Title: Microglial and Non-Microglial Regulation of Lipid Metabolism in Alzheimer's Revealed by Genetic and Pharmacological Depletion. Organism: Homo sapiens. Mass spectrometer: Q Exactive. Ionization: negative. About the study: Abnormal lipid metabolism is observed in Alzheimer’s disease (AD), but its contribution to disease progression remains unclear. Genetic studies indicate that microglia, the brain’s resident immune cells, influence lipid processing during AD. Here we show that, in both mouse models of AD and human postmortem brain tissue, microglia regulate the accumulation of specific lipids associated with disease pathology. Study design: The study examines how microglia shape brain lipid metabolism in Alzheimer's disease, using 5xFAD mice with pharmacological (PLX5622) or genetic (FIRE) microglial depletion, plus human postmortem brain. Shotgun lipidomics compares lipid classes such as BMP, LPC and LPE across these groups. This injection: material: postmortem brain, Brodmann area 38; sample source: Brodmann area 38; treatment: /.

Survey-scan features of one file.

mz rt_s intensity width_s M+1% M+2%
628.366 127 1.8e5 9 46 -
658.376 127 9.4e4 8 - -
589.180 127 6.9e4 12 - -
600.507 127 2.3e5 9 34 32
564.274 127 2.2e5 9 35 -
905.614 127 1.9e5 17 - -
815.557 127 1.6e5 9 - -
778.569 127 1.6e5 8 - -
859.926 127 1.5e5 17 - -
767.535 127 1.4e5 8 - -
687.289 127 1.3e5 17 - -
891.636 127 1.3e5 12 32 -
598.491 127 1.3e5 18 - -
749.989 127 1.3e5 8 - -
800.537 127 9.7e4 21 - -
806.525 127 9.4e4 8 - -
602.314 127 9.2e4 12 - -
862.549 127 8.9e4 21 - -
588.274 127 7.7e4 10 - -
859.525 127 7.2e4 3 - -
560.243 127 6.8e4 7 - -
795.566 127 6.6e4 12 - -
708.940 127 6.4e4 3 - -
594.876 127 6.3e4 12 - -
605.366 128 8.8e4 12 - -
606.374 128 8.3e4 14 - -
924.920 128 6.5e4 12 - -
850.551 130 6.4e4 6 - -
749.472 131 6.8e4 9 - -
566.948 134 6.6e4 8 - -
791.931 134 9.1e4 5 - -
627.446 134 8.5e4 8 - -
574.952 134 7.0e4 9 - -
834.578 136 1.1e5 8 - -
575.439 136 8.6e4 8 - -
559.055 136 8.4e4 4 - -
700.522 136 8.1e4 8 - -
735.289 136 6.6e4 4 - -
976.920 136 6.1e4 9 - -
708.930 137 1.4e5 4 - -
695.903 137 7.6e4 8 - -
993.416 137 6.2e4 5 - -
676.437 140 1.4e5 3 - -
577.450 140 1.4e5 10 - -
809.546 140 1.3e5 3 - -
725.488 140 1.3e5 3 - -
736.982 140 1.2e5 3 - -
726.495 140 1.1e5 3 - -
738.997 140 1.1e5 3 - -
734.936 140 1.1e5 3 - -
776.554 140 1.0e5 3 - -
686.851 140 9.1e4 3 - -
658.934 140 7.4e4 5 - -
918.827 140 7.3e4 3 - -
767.931 140 1.8e5 3 - -
690.939 140 1.3e5 3 - -
867.924 140 1.2e5 3 - -
598.492 140 1.0e5 3 - -
600.941 140 9.8e4 5 - -
950.915 140 9.2e4 3 - -
876.927 140 9.2e4 13 - -
575.953 140 8.1e4 4 - -
917.920 140 7.8e4 3 - -
621.284 140 6.9e4 3 - -
850.552 140 6.7e4 2 - -
801.428 140 6.6e4 4 - -
928.884 140 6.2e4 4 - -
643.943 141 7.1e4 14 - -
676.436 143 1.5e5 4 - -
909.418 143 1.3e5 14 55 -
551.951 143 1.1e5 16 - -
627.446 143 1.0e5 5 - -
944.879 143 6.7e4 13 - -
580.958 144 1.9e5 18 - -
824.930 144 8.3e4 5 - -
774.931 144 8.0e4 17 - -
733.929 144 6.1e4 5 - -
592.943 144 8.5e5 5 - -
692.936 144 7.6e5 5 7 -
775.928 144 5.2e5 18 - -
925.917 144 3.7e5 5 33 -
626.945 144 3.0e5 18 - -
584.946 144 2.8e5 5 - -
942.918 144 2.7e5 5 - -
634.942 144 2.5e5 5 - -
593.445 144 2.4e5 5 - -
567.945 144 2.1e5 5 - -
760.435 144 1.8e5 4 - -
900.919 144 1.5e5 5 - -
926.419 144 1.5e5 13 83 -
726.938 144 1.4e5 19 - -
815.557 144 1.4e5 5 - -
891.917 144 1.4e5 5 - -
890.924 144 1.2e5 5 - -
591.946 144 1.1e5 4 - -
761.894 144 1.0e5 5 - -
833.922 144 9.9e4 5 60 -
956.915 144 9.9e4 13 52 -
974.912 144 9.7e4 5 - -
878.887 144 8.0e4 13 - -
993.416 144 7.5e4 19 - -
960.926 144 7.4e4 4 - -
866.512 144 6.8e4 18 - -
660.947 144 6.3e4 18 - -
892.418 144 6.2e4 14 - -
559.948 145 9.0e5 5 - -
842.925 145 4.3e5 5 - -
625.938 145 3.4e5 5 - -
560.449 145 2.0e5 5 - -
776.430 145 1.9e5 13 - -
741.936 145 1.3e5 4 - -
893.423 145 1.2e5 5 - -
641.942 145 1.1e5 5 - -
658.944 145 1.0e5 5 - -
809.425 145 1.0e5 4 - -
784.932 145 9.4e4 5 - -
811.891 145 9.2e4 5 - -
645.906 145 9.2e4 12 - -
678.902 145 9.1e4 5 - -
628.906 145 8.5e4 6 - -
778.895 145 8.4e4 16 52 -
635.444 145 7.1e4 5 - -
818.429 145 7.1e4 16 - -
924.921 145 6.6e4 5 - -
807.529 145 6.4e4 6 - -
661.901 145 6.4e4 4 - -
575.942 145 1.7e5 5 41 -
578.909 145 6.8e4 18 - -
700.933 148 1.7e5 13 - -
883.919 148 1.2e5 8 - -
783.926 148 1.0e5 12 - -
961.879 148 8.9e4 3 - -
859.519 148 6.9e4 12 - -
908.917 149 3.2e5 13 - -
958.913 149 3.1e5 18 - -
572.303 149 2.7e5 8 28 -
992.914 149 2.4e5 13 - -
916.647 149 2.4e5 7 - -
717.935 149 2.3e5 8 - -
743.435 149 2.2e5 8 - -
687.289 149 2.0e5 7 - -
628.366 149 1.9e5 7 - -
876.423 149 1.6e5 13 - -
680.951 149 1.5e5 18 - -
715.320 149 1.4e5 2 - -
850.923 149 1.4e5 14 - -
767.536 149 1.3e5 13 - -
861.542 149 1.2e5 8 - -
780.944 149 1.1e5 13 - -
724.479 149 1.1e5 7 - -
864.562 149 1.1e5 3 - -
866.584 149 9.3e4 8 - -
990.916 149 9.3e4 18 - -
842.424 149 8.8e4 2 - -
739.501 149 8.7e4 13 - -
759.429 149 8.5e4 14 - -
976.919 149 8.3e4 5 - -
713.305 149 8.2e4 7 - -
835.581 149 8.1e4 8 - -
911.884 149 8.0e4 7 - -
779.572 149 7.9e4 7 - -
695.903 149 7.7e4 7 - -
979.556 149 7.6e4 2 - -
718.436 149 7.5e4 11 - -
792.548 149 7.3e4 8 - -
745.899 149 7.3e4 13 - -
558.962 149 7.2e4 8 - -
559.055 149 7.2e4 7 - -
768.433 149 7.2e4 8 - -
865.495 149 7.1e4 3 - -
933.645 149 6.4e4 7 - -
850.547 149 6.3e4 16 - -
699.490 149 6.3e4 3 - -
581.289 149 6.1e4 13 - -
708.930 149 1.4e5 14 - -
994.875 149 7.9e4 17 - -
751.432 150 6.8e4 8 - -
609.944 151 9.0e5 13 7 -
642.940 151 8.4e5 18 - -
659.941 151 6.7e5 18 - -
742.933 151 6.6e5 13 11 -
792.929 151 5.5e5 13 9 6
709.937 151 5.4e5 13 9 -
565.434 151 5.3e5 13 42 -
725.932 151 5.2e5 13 - -
675.935 151 5.0e5 13 42 -
576.949 151 4.9e5 8 - -
825.925 151 4.8e5 18 27 -
875.921 151 4.8e5 8 - -
759.933 151 3.7e5 12 24 -
892.922 151 3.4e5 8 14 -
858.920 151 2.9e5 14 65 -
808.923 151 2.9e5 18 - -
975.914 151 2.8e5 13 - -
617.942 151 2.7e5 13 - -
643.441 151 2.6e5 13 - -
809.930 151 2.5e5 13 17 -
610.446 151 2.5e5 8 - -
667.938 151 2.4e5 18 - -
758.926 151 2.1e5 8 - -
826.426 151 1.9e5 8 67 -
793.431 151 1.9e5 12 - -
660.442 151 1.8e5 13 - -
684.939 151 1.8e5 18 - -
710.440 151 1.7e5 7 - -
941.912 151 1.7e5 7 - -
991.908 151 1.7e5 13 - -
750.930 151 1.6e5 7 - -
745.479 151 1.6e5 8 - -
726.433 151 1.6e5 18 - -
800.926 151 1.6e5 8 - -
790.931 151 1.6e5 18 69 -
691.939 151 1.5e5 7 - -
976.415 151 1.5e5 7 - -
624.948 151 1.4e5 14 - -
909.922 151 1.4e5 7 - -
817.927 151 1.4e5 18 - -
608.947 151 1.4e5 7 - -
959.415 151 1.3e5 13 75 -
841.923 151 1.2e5 18 - -
950.915 151 1.2e5 7 - -
859.421 151 1.1e5 7 166 -
738.997 151 1.1e5 13 46 -
983.911 151 1.1e5 8 - -
724.981 151 1.1e5 7 - -
741.936 151 1.1e5 7 - -
620.413 151 1.1e5 7 - -
828.892 151 1.0e5 3 - -
626.440 151 1.0e5 13 - -
728.898 151 1.0e5 12 - -
856.922 151 9.9e4 8 48 -
891.636 151 9.8e4 18 - -
724.941 151 9.8e4 13 - -
910.545 151 9.5e4 7 - -
658.376 151 9.5e4 5 - -
585.448 151 9.4e4 6 - -
810.432 151 9.3e4 18 - -
723.471 151 9.2e4 6 - -
595.910 151 9.1e4 11 - -
601.947 151 8.9e4 16 - -
933.915 151 8.5e4 8 60 -
819.530 151 8.4e4 7 - -
668.440 151 8.1e4 4 - -
861.887 151 8.0e4 7 - -
602.314 151 7.6e4 13 - -
995.550 151 7.5e4 6 - -
577.259 151 7.3e4 18 - -
942.414 151 7.0e4 27 - -
618.443 151 6.7e4 14 - -
840.928 151 6.7e4 13 - -
874.923 151 6.7e4 18 - -
629.369 151 6.6e4 13 - -
966.910 151 6.4e4 7 95 -
693.440 152 2.1e5 13 - -
767.931 152 1.9e5 8 - -
843.427 152 1.8e5 10 - -
558.950 152 1.8e5 14 - -
650.937 152 1.3e5 8 65 -
590.946 152 1.1e5 18 - -
751.540 152 1.1e5 13 - -
627.446 152 1.0e5 7 - -
820.506 152 9.6e4 13 - -
797.525 152 9.4e4 7 - -
677.443 152 8.8e4 5 - -
565.278 152 7.8e4 8 - -
568.446 152 7.5e4 12 - -
894.883 152 6.8e4 3 - -
716.323 152 6.2e4 13 - -
776.934 153 1.3e5 18 - -
589.180 153 7.8e4 7 - -
992.410 154 8.0e4 9 - -
968.936 156 7.1e4 13 - -
791.932 157 7.7e4 4 - -
918.827 158 7.5e4 5 - -
708.940 158 6.2e4 14 - -
943.420 158 1.1e5 4 - -
833.922 164 6.2e4 9 - -
592.401 165 1.6e5 9 - -
776.554 165 1.1e5 17 - -
601.510 165 1.0e5 9 - -
791.934 165 8.3e4 4 - -
883.919 165 8.2e4 4 - -
686.851 165 8.1e4 10 - -
602.314 165 8.0e4 17 - -
575.952 165 6.9e4 8 - -
572.303 165 2.9e5 17 - -
724.479 165 1.4e5 5 - -
836.571 165 1.3e5 9 - -
808.506 165 1.1e5 15 - -
736.981 165 9.5e4 13 - -
750.494 165 9.1e4 6 - -
974.912 165 6.1e4 10 - -
687.289 166 2.2e5 9 - -
715.320 166 1.3e5 15 39 -
749.488 166 8.5e4 8 - -
802.553 166 8.2e4 9 - -
850.517 166 7.7e4 15 - -
568.434 166 6.8e4 9 - -
628.366 167 2.0e5 17 - -
589.180 167 8.4e4 17 - -
792.547 167 7.3e4 16 - -
727.502 167 7.2e4 10 81 -
580.269 167 6.8e4 14 39 -
837.574 167 6.6e4 12 - -
567.431 168 1.7e5 17 - -
602.504 168 6.3e4 13 - -
573.307 169 9.6e4 15 34 -
658.377 169 8.9e4 17 - -
688.292 170 7.5e4 15 - -
992.914 182 1.2e5 5 - -
735.289 182 7.3e4 6 - -
738.494 182 1.4e5 7 - -
837.541 187 4.5e5 13 - -
737.989 187 1.4e5 4 - -
916.844 187 1.4e5 14 21 -
565.278 187 8.5e4 10 - -
800.537 187 8.5e4 10 - -
560.449 187 7.9e4 3 - -
748.981 187 7.9e4 7 110 -
777.557 187 7.6e4 13 - -
797.525 187 6.8e4 4 - -
742.533 187 6.4e4 4 - -
804.511 187 6.2e4 11 - -
726.997 188 9.8e4 7 61 -
580.269 188 6.5e4 9 - -
659.544 190 8.5e4 14 - -
712.479 191 1.1e5 2 - -
850.517 191 8.1e4 16 - -
589.180 191 7.9e4 8 - -
979.556 191 7.3e4 8 54 -
816.525 191 6.6e4 9 - -
736.981 197 1.1e5 14 - -
792.546 203 7.7e4 9 57 -
737.488 204 1.9e5 4 - -
564.530 204 1.4e5 4 - -
750.494 204 9.7e4 4 - -
580.269 204 6.4e4 4 39 -
792.546 208 6.5e4 4 - -
675.935 208 8.0e4 5 - -
565.534 208 7.8e4 4 - -
859.521 208 7.0e4 20 - -
688.292 208 6.4e4 6 - -
841.572 209 6.6e4 6 - -
995.551 209 7.6e4 5 - -
682.585 209 6.4e4 5 53 -
808.563 210 8.0e4 6 - -
594.374 210 7.2e4 6 - -
836.530 214 2.0e6 12 - -
591.397 215 4.6e5 16 - -
790.532 215 4.3e5 4 - -
619.410 215 3.4e5 16 82 -
750.538 215 3.4e5 4 44 13
572.303 215 3.3e5 16 37 12
774.538 215 2.8e5 16 - -
564.275 215 2.7e5 4 - -
726.538 215 2.6e5 4 39 -
916.647 215 2.0e5 4 - -
628.366 215 2.0e5 16 - -
673.475 215 1.9e5 4 35 -
794.563 215 1.9e5 4 62 -
737.487 215 1.7e5 14 - -
687.289 215 1.6e5 16 - -
564.531 215 1.6e5 16 - -
747.490 215 1.5e5 4 26 -
818.526 215 1.5e5 4 - -
748.522 215 1.4e5 14 - -
701.506 215 1.4e5 4 58 -
907.630 215 1.4e5 16 - -
738.997 215 1.4e5 14 39 -
903.635 215 1.4e5 4 - -
726.495 215 1.3e5 8 83 -
776.554 215 1.2e5 16 - -
560.243 215 1.1e5 6 - -
764.518 215 1.1e5 4 48 -
891.636 215 1.0e5 12 25 -
779.572 215 1.0e5 15 - -
700.522 215 1.0e5 14 56 -
746.507 215 1.0e5 4 - -
658.377 215 9.9e4 16 - -
932.642 215 8.9e4 15 - -
723.974 215 8.8e4 11 143 -
792.547 215 8.7e4 9 74 -
606.374 215 8.3e4 12 42 -
589.180 215 8.0e4 16 - -
918.626 215 7.8e4 4 - -
602.314 215 7.7e4 6 54 -
862.611 215 7.5e4 4 - -
618.373 215 7.2e4 4 - -
804.511 215 6.5e4 12 - -
857.461 215 6.5e4 6 - -
850.550 215 8.0e4 4 45 -
725.487 216 1.3e5 19 - -
736.480 216 1.3e5 22 - -
886.599 216 9.0e4 4 - -
802.553 216 8.0e4 12 - -
841.571 216 7.5e4 9 - -
605.366 216 6.2e4 16 - -
626.946 216 7.7e4 11 - -
712.480 216 7.1e4 20 - -
790.543 218 9.8e5 3 - -
